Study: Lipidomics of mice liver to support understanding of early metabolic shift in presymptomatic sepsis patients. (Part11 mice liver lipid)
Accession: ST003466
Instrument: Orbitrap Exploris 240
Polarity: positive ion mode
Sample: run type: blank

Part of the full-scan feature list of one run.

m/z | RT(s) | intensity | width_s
214.918 | 176 | 2.9e5 | 56
671.243 | 176 | 2.8e5 | 4
389.112 | 176 | 2.0e5 | 4
232.928 | 176 | 2.0e5 | 55
224.063 | 176 | 1.9e5 | 4
225.060 | 176 | 1.7e5 | 4
684.257 | 176 | 1.5e5 | 3
642.210 | 176 | 1.1e5 | 5
299.062 | 176 | 9.1e4 | 6
655.206 | 176 | 9.0e4 | 4
643.211 | 176 | 7.9e4 | 5
304.896 | 176 | 7.3e4 | 25
225.043 | 176 | 6.9e4 | 5
415.042 | 176 | 6.9e4 | 34
565.854 | 176 | 6.8e4 | 6
513.823 | 176 | 5.7e4 | 8
241.074 | 176 | 5.4e4 | 4
203.086 | 176 | 1.1e5 | 7
272.876 | 176 | 7.9e4 | 53
898.169 | 176 | 5.5e4 | 7
306.872 | 177 | 8.3e4 | 53
344.875 | 177 | 7.0e4 | 53
340.863 | 177 | 6.5e4 | 53
312.362 | 179 | 2.9e5 | 5
798.699 | 180 | 1.6e5 | 3
511.256 | 180 | 9.6e4 | 4
429.279 | 180 | 5.8e4 | 4
381.298 | 180 | 5.3e4 | 3
226.891 | 182 | 8.9e4 | 53
495.230 | 187 | 1.6e5 | 7
370.368 | 187 | 1.6e5 | 4
519.248 | 187 | 1.1e5 | 3
469.272 | 187 | 8.8e4 | 5
391.342 | 187 | 7.5e4 | 10
430.389 | 187 | 7.2e4 | 7
730.532 | 187 | 6.0e4 | 9
501.226 | 188 | 2.9e5 | 6
772.674 | 188 | 2.6e5 | 6
284.295 | 188 | 1.6e5 | 4
388.254 | 188 | 1.5e5 | 80
663.196 | 188 | 1.3e5 | 6
602.447 | 188 | 1.2e5 | 7
565.354 | 188 | 1.0e5 | 23
377.326 | 188 | 9.9e4 | 16
756.653 | 188 | 9.6e4 | 5
473.269 | 188 | 9.3e4 | 5
483.409 | 188 | 9.0e4 | 35
832.505 | 188 | 8.6e4 | 8
531.242 | 188 | 8.3e4 | 5
574.230 | 188 | 7.9e4 | 5
665.500 | 188 | 7.8e4 | 17
761.467 | 188 | 7.7e4 | 19
521.829 | 188 | 7.6e4 | 9
775.566 | 188 | 7.0e4 | 7
469.393 | 188 | 6.5e4 | 9
255.158 | 188 | 5.9e4 | 7
688.522 | 188 | 5.8e4 | 17
628.464 | 188 | 5.6e4 | 36
584.438 | 188 | 5.6e4 | 41
876.525 | 188 | 2.4e5 | 5
654.332 | 188 | 2.0e5 | 5
854.488 | 188 | 1.8e5 | 4
792.515 | 188 | 1.8e5 | 3
804.489 | 188 | 1.7e5 | 32
476.306 | 188 | 1.5e5 | 7
553.408 | 188 | 1.4e5 | 5
936.569 | 188 | 1.3e5 | 14
391.284 | 188 | 1.2e5 | 7
731.536 | 188 | 1.2e5 | 6
1020.698 | 188 | 1.2e5 | 5
609.380 | 188 | 1.1e5 | 9
820.499 | 188 | 1.1e5 | 18
543.193 | 188 | 1.0e5 | 5
453.254 | 188 | 1.0e5 | 6
831.547 | 188 | 1.0e5 | 4
460.258 | 188 | 1.0e5 | 6
980.594 | 188 | 1.0e5 | 16
319.285 | 188 | 9.8e4 | 7
643.819 | 188 | 9.8e4 | 9
637.305 | 188 | 9.6e4 | 5
598.453 | 188 | 9.5e4 | 5
955.709 | 188 | 9.0e4 | 12
1024.621 | 188 | 9.0e4 | 5
380.337 | 188 | 8.9e4 | 10
628.500 | 188 | 8.6e4 | 27
656.401 | 188 | 8.5e4 | 28
996.604 | 188 | 8.4e4 | 13
327.201 | 188 | 8.4e4 | 39
617.385 | 188 | 8.4e4 | 12
447.261 | 188 | 8.4e4 | 5
774.558 | 188 | 8.3e4 | 5
781.583 | 188 | 8.2e4 | 12
440.268 | 188 | 8.0e4 | 4
823.547 | 188 | 8.0e4 | 3
753.065 | 188 | 7.7e4 | 12
394.317 | 188 | 7.6e4 | 11
433.239 | 188 | 7.5e4 | 6
228.196 | 188 | 7.3e4 | 6
611.181 | 188 | 7.1e4 | 6
304.176 | 188 | 7.1e4 | 9
